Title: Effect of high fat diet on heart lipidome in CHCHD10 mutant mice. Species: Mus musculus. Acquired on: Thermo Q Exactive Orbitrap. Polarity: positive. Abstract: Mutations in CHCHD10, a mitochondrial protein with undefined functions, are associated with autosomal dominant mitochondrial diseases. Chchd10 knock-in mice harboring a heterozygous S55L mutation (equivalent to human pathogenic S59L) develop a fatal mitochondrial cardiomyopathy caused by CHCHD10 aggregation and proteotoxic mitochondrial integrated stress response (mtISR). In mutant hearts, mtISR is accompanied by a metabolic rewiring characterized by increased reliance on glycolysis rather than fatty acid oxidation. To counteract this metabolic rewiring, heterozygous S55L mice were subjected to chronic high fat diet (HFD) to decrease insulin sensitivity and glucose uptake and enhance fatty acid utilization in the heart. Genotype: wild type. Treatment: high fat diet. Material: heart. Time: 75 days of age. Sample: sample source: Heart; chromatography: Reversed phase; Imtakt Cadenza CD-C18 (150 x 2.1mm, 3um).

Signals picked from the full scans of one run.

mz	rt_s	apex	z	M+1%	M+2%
589.4809	925	2.3e5	-	-	-
341.3042	925	2.3e5	-	-	-
762.5064	926	2.2e6	1	48	-
846.5973	926	8.6e5	-	-	-
760.5848	926	2.7e5	-	-	-
776.5597	926	2.5e5	-	-	-
715.5747	927	4.6e5	-	-	-
883.5293	927	3.8e5	-	-	-
760.5602	929	3.3e5	-	-	-
688.4893	929	3.0e5	-	-	-
839.5417	929	2.5e5	-	-	-
704.5225	930	4.0e5	1	41	-
724.6301	931	5.0e5	1	46	-
718.5369	931	4.9e5	-	-	-
807.4551	931	3.4e5	-	-	-
853.4488	931	2.6e5	-	-	-
902.8166	932	2.6e5	1	49	-
337.2730	932	2.2e5	-	-	-
791.4792	933	1.9e6	1	47	12
785.4685	933	1.7e6	1	42	16
792.5771	933	1.3e6	1	38	-
741.5532	933	1.1e6	1	46	13
615.4979	933	3.4e5	1	38	-
876.4558	933	3.1e5	1	48	-
757.5275	933	2.4e5	-	-	-
848.6407	933	2.4e5	1	84	-
576.4671	934	1.7e6	1	35	7
720.4958	934	1.2e6	1	50	15
904.5856	934	9.2e5	1	52	17
1046.6590	934	5.5e5	1	63	19
909.5450	934	4.2e5	1	52	26
1024.6764	934	2.8e5	-	-	-
534.4051	934	2.3e5	-	-	-
618.5118	936	8.3e5	1	40	-
1167.7028	936	6.5e5	1	74	39
627.5342	936	6.4e5	1	46	11
887.5612	936	3.2e5	1	73	-
590.4824	936	2.7e5	-	-	-
716.5773	936	2.5e5	-	-	-
553.3891	937	2.4e6	1	34	6
632.5276	937	1.1e6	1	38	-
1197.7458	937	7.4e5	1	44	-
750.5047	937	5.9e5	1	45	-
604.4967	937	3.6e5	1	43	-
589.4605	937	3.5e5	1	44	-
742.4766	937	2.5e5	1	41	-
692.5457	937	2.2e5	-	-	-
601.5185	938	1.7e6	-	-	-
569.3630	938	6.4e5	1	42	10
592.4602	938	6.0e5	1	41	-
575.4448	938	5.1e5	-	-	-
585.3581	938	3.5e5	-	-	-
971.5778	938	2.4e5	1	76	-
564.4286	939	1.2e6	1	35	5
890.5740	939	8.7e5	1	47	-
613.5185	939	7.8e5	1	50	-
569.3843	939	6.1e5	1	35	-
895.5298	939	5.9e5	1	56	-
817.4969	939	2.3e5	-	-	-
657.5056	939	2.2e5	-	-	-
836.5153	940	5.4e5	1	60	-
816.5885	941	3.3e6	1	57	15
788.5575	941	2.9e6	1	48	57
814.5364	941	2.8e6	1	48	-
795.5153	941	1.1e6	1	49	-
602.5213	941	8.0e5	1	26	-
728.6036	941	7.1e5	1	47	15
773.5321	941	4.6e5	1	57	-
710.5924	941	3.6e5	1	41	-
890.6537	941	3.2e5	1	59	-
617.5134	941	2.7e5	-	-	-
714.5064	943	9.2e5	1	50	12
777.6109	943	5.2e5	1	54	-
1163.7402	943	4.1e5	1	63	44
548.5398	943	3.8e5	1	36	-
810.5332	944	3.3e5	-	-	-
802.4771	945	2.2e6	1	46	16
740.5582	945	1.5e6	-	-	-
822.5981	945	4.1e5	1	59	-
815.4881	945	3.3e5	-	-	-
754.5497	946	2.2e6	-	-	-
799.5177	946	1.5e6	1	44	13
880.5814	946	9.4e5	1	49	-
793.5085	946	8.7e5	-	-	-
809.4896	946	4.6e5	-	-	-
746.5115	948	8.8e5	-	-	-
623.5023	948	4.5e5	1	43	-
798.5015	948	4.4e5	-	-	-
801.5810	948	4.1e5	1	49	-
828.4927	948	3.1e5	1	42	-
750.5625	948	2.9e5	-	-	-
884.4943	948	2.3e5	-	-	-
896.5584	948	2.1e5	-	-	-
826.5954	950	9.0e5	1	46	-
794.5122	950	8.9e5	-	-	-
890.6331	950	5.7e5	1	75	-
876.6214	950	3.0e5	-	-	-
863.5130	950	2.5e5	-	-	-
870.5383	951	5.3e6	1	53	26
812.5161	951	1.4e6	-	-	-
